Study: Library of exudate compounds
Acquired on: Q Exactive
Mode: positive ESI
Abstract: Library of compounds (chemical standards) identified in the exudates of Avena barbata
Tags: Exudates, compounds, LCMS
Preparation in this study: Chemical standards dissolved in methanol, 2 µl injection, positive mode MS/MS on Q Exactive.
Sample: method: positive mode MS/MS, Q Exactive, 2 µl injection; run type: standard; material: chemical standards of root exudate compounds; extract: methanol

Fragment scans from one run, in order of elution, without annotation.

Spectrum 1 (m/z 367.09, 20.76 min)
MZ	59.0614	60.0566	195.1024	309.0414
RelativeIntensity	1000	56	171	87

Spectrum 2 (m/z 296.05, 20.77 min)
MZ	57.0709	58.9574	63.9637	88.0766	100.1006	123.1596	184.0199	223.9774	240.0825	250.9886	269.0356
RelativeIntensity	28	30	34	169	32	35	1000	43	637	883	708

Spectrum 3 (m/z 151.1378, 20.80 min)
MZ	86.0941	87.1005	88.1067	89.1100	133.1277	134.1118	135.1153	151.1383
RelativeIntensity	11	62	1000	47	29	757	35	124

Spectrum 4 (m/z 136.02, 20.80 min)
MZ	59.0501	64.9711	88.1067	89.1101	136.0220
RelativeIntensity	10	6	45	158	1000

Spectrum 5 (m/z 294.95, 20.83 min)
MZ	75.0556	79.0634	92.0362	102.0806	157.0505	184.0196	195.1025	203.0911	214.1880	240.0826	250.9891	253.1276	269.0359	294.9524
RelativeIntensity	19	20	19	23	47	204	32	25	26	106	225	44	182	1000

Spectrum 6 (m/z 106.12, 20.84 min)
MZ	58.0661	59.0470	69.0678	70.0660	70.0740	71.0803	87.1006	88.0766	88.0844	88.1068	89.0908	90.0941	106.1172
RelativeIntensity	71	13	18	42	100	58	46	72	33	268	1000	37	502

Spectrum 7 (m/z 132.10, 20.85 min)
MZ	58.0740	59.0803	72.0453	72.0819	85.0848	86.0911	87.1004	88.0224	88.0765	88.1068	102.0112	104.1011	114.0921	132.0962
RelativeIntensity	17	14	13	30	185	930	341	72	66	251	12	13	31	1000

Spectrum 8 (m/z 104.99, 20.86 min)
MZ	58.0663	59.0692	70.0662	70.0740	86.0883	86.0938	87.1004	88.0767	88.0844	88.1068	89.0908
RelativeIntensity	269	38	234	54	53	121	499	323	146	621	1000

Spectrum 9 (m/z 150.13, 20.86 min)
MZ	86.0942	87.1005	88.1067	133.1056	133.1277	134.1117
RelativeIntensity	12	77	1000	23	33	811

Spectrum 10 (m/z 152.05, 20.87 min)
MZ	59.0740	87.1005	88.1067	89.1100	133.1278	134.1118	135.1153	152.0478
RelativeIntensity	10	56	1000	95	28	699	82	71

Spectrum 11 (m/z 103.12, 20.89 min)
MZ	56.0473	58.0630	58.0662	58.0741	59.0695	59.0804	60.0455	72.0186	74.0609	84.0784	85.0848	86.0609	86.0911	103.1175
RelativeIntensity	6	51	53	126	61	104	6	7	9	12	273	12	376	1000

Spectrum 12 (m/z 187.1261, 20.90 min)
MZ	59.9914	83.0864	88.0224	89.9052	104.9930	105.0490	128.9540	130.9387	142.0688	163.0184	181.0289	182.0332	187.1269
RelativeIntensity	8	114	790	10	323	11	17	10	46	137	124	17	1000

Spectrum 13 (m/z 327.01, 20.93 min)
MZ	98.9850	108.0582	174.9928	175.1196	251.0010	327.0077
RelativeIntensity	1000	14	608	47	239	43

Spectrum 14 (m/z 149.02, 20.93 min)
MZ	65.0396	85.0882	86.0942	87.1005	105.0345	121.0290	122.0314	130.0979	132.0995	133.1054	149.0238
RelativeIntensity	11	6	107	165	11	94	5	6	83	141	1000

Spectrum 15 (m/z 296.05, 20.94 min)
MZ	88.0765	128.0536	184.0197	204.1462	211.0768	220.7986	223.9768	224.2427	240.0824	241.9869	250.9888	255.1119	258.1881	269.0354	293.1739	296.0456
RelativeIntensity	84	38	1000	36	54	37	48	39	555	39	592	58	37	508	42	66

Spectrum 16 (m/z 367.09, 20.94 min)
MZ	59.0615	60.0567	195.1025	309.0417
RelativeIntensity	1000	41	344	119

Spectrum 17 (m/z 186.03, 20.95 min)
MZ	51.9807	83.0864	88.0224	104.9930	121.0079	128.9539	142.0684	163.0185	181.0291	182.0325
RelativeIntensity	13	63	476	460	22	17	20	949	1000	24

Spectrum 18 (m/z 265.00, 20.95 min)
MZ	114.8701	161.8218	190.8250	223.9777	237.9930	241.9881	256.0035
RelativeIntensity	20	17	16	469	19	1000	337

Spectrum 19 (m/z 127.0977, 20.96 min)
MZ	68.0504	81.0458	81.0708	82.0660	83.0864	85.0769	86.0610	86.0804	100.0762	110.0720	111.0570	111.0756	121.0170	127.0984
RelativeIntensity	66	18	25	20	18	1000	29	23	25	445	17	17	27	923

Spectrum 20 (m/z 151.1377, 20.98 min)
MZ	87.1005	88.1067	89.1100	133.1276	134.1118	135.1151	151.1384
RelativeIntensity	56	1000	34	25	750	35	135

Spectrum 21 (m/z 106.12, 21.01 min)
MZ	58.0661	59.0471	69.0677	70.0661	70.0741	71.0804	87.1004	88.0765	88.0848	88.1067	89.0908	90.0942	106.1172
RelativeIntensity	68	11	21	34	107	46	18	56	15	232	1000	35	519

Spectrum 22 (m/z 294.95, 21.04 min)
MZ	74.9650	118.9190	157.0502	184.0201	195.1019	225.0460	240.0818	250.9880	269.0354	294.9526
RelativeIntensity	28	32	114	216	51	36	73	273	196	1000

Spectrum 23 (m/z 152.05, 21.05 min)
MZ	58.0663	59.0741	87.1006	88.1068	89.1100	133.1277	134.1118	135.1153	152.0477
RelativeIntensity	23	27	53	1000	103	22	708	105	195

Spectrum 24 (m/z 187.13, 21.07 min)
MZ	71.9975	83.0863	88.0224	89.0259	104.9929	105.0487	105.9964	109.1021	130.9386	142.0690	160.0857	163.0184	164.0218	177.0689	181.0292	182.0329	187.1267
RelativeIntensity	7	86	700	14	312	17	7	9	12	34	7	115	18	9	136	11	1000

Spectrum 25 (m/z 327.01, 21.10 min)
MZ	98.9849	108.0580	174.9927	175.1197	251.0007	327.0084
RelativeIntensity	1000	44	558	71	233	38

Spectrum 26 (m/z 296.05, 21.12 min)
MZ	87.0889	88.0766	163.8947	184.0199	212.8692	240.0821	241.9883	248.2335	248.2926	250.9884	269.0350
RelativeIntensity	31	179	29	1000	34	449	48	34	33	645	383

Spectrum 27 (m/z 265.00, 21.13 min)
MZ	80.0382	80.0862	196.9666	212.8700	217.1272	223.9774	241.9880	250.1526	256.0037
RelativeIntensity	20	20	27	26	17	513	1000	20	338

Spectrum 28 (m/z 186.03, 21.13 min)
MZ	83.0865	88.0224	102.9691	104.9930	128.9538	139.0186	142.0686	145.0084	163.0185	164.0225	172.8576	181.0292
RelativeIntensity	56	548	17	469	21	22	26	16	920	15	16	1000

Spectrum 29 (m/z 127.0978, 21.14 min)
MZ	60.0566	68.0504	85.0769	86.0609	86.0801	110.0719	111.0752	127.0983
RelativeIntensity	28	79	1000	19	31	437	18	876

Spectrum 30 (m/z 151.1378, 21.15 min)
MZ	58.0663	59.0740	87.1004	88.1067	89.0605	89.1100	133.1278	134.1118	135.1154	151.1383
RelativeIntensity	17	25	58	1000	11	41	27	738	32	134

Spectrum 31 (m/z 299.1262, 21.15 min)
MZ	57.0710	90.8852	130.9390	153.0142	187.0016	188.0044	243.0647
RelativeIntensity	46	11	379	85	1000	25	205

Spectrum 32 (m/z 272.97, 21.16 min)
MZ	53.0231	231.0772	255.0768	272.9705
RelativeIntensity	29	194	39	1000

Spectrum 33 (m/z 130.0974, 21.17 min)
MZ	60.0567	70.0661	71.0501	71.0694	72.0819	74.0974	87.0674	88.0764	112.0876	113.0910	114.0922	130.0980
RelativeIntensity	64	1000	114	42	12	15	21	27	236	17	11	244

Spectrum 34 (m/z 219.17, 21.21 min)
MZ	62.9826	85.0293	86.9941	159.0507	177.0613	201.1128	203.1436	205.1593
RelativeIntensity	65	332	57	1000	382	80	275	532

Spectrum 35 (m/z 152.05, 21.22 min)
MZ	58.0662	59.0740	87.1005	88.1068	89.0606	89.1100	133.1279	134.1119	135.1154	152.0478
RelativeIntensity	64	71	49	1000	13	102	21	690	90	487

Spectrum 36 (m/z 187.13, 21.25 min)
MZ	83.0865	88.0224	104.9931	105.0487	128.9541	130.9390	142.0694	163.0188	164.0217	181.0291	182.0329	187.1270
RelativeIntensity	109	815	325	37	18	20	36	133	16	120	12	1000

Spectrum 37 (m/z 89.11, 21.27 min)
MZ	55.0554	70.0662	71.0695	72.0454	72.0818	73.0852
RelativeIntensity	11	245	26	323	1000	39

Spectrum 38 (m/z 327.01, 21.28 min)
MZ	98.9850	108.0583	116.9953	128.9542	174.9929	175.1193	251.0011	327.0087
RelativeIntensity	1000	33	10	12	482	60	210	26

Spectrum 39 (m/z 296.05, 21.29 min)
MZ	54.9286	59.0113	59.0299	80.0357	84.9701	88.0766	184.0199	240.0822	241.9892	250.9894	253.0591	269.0360
RelativeIntensity	22	29	25	28	26	75	1000	479	60	659	38	502

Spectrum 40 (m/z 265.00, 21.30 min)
MZ	126.9440	167.8674	196.9677	223.9775	241.9883	256.0042
RelativeIntensity	15	16	17	419	1000	367

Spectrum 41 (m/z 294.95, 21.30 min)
MZ	88.0765	138.9290	157.0494	184.0200	240.0828	250.9878	253.0576	269.0367	294.9526
RelativeIntensity	27	27	48	230	115	308	62	211	1000

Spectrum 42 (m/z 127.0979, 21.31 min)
MZ	60.0566	68.0505	85.0769	86.0607	86.0802	110.0720	111.0754	127.0984
RelativeIntensity	35	94	1000	21	36	479	18	873

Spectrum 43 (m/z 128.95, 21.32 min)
MZ	60.0567	62.9828	70.0661	71.0503	86.0611	86.0803	87.0674	112.0876
RelativeIntensity	29	28	1000	27	16	22	97	260

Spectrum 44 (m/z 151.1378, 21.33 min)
MZ	58.0662	59.0740	87.1005	88.1068	89.0606	89.1101	133.1278	134.1118	135.1153	151.1384
RelativeIntensity	43	71	49	1000	20	35	28	761	35	132

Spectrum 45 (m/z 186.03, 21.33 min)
MZ	57.0709	58.9971	76.0924	83.0864	86.0059	88.0224	92.0297	100.9110	104.9930	112.0849	120.9791	128.9535	129.8360	130.1231	130.9391	139.0192	142.0692	163.0186	164.0216	181.0292
RelativeIntensity	14	12	13	69	13	520	17	12	478	16	18	25	14	12	23	24	16	1000	18	952

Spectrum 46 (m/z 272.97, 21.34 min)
MZ	101.1057	122.8927	231.0774	245.0223	272.9706
RelativeIntensity	27	23	111	28	1000

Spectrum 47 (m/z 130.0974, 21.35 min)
MZ	57.0710	60.0567	70.0661	71.0501	71.0695	72.0817	74.0975	87.0675	88.0765	112.0876	113.0910	130.0979
RelativeIntensity	12	57	1000	112	42	11	15	37	29	257	16	205

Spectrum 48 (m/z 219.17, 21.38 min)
MZ	78.0605	85.0292	159.0510	174.0842	177.0614	203.1432	205.1595	212.8816
RelativeIntensity	68	402	1000	64	344	149	451	66

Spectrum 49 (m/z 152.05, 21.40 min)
MZ	58.0662	59.0501	59.0740	87.1005	88.1067	89.0606	89.1100	133.1279	134.1119	135.1154	152.0477
RelativeIntensity	124	11	140	42	883	32	71	11	629	91	1000

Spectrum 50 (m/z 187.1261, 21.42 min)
MZ	83.0864	88.0224	104.9931	105.0488	105.9965	128.9540	130.9381	142.0689	163.0187	164.0216	181.0295	182.0332	187.1270
RelativeIntensity	139	852	360	22	10	38	14	45	137	13	163	19	1000

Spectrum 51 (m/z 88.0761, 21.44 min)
MZ	70.0661	71.0695	72.0454	72.0818	88.0765
RelativeIntensity	243	7	70	199	1000
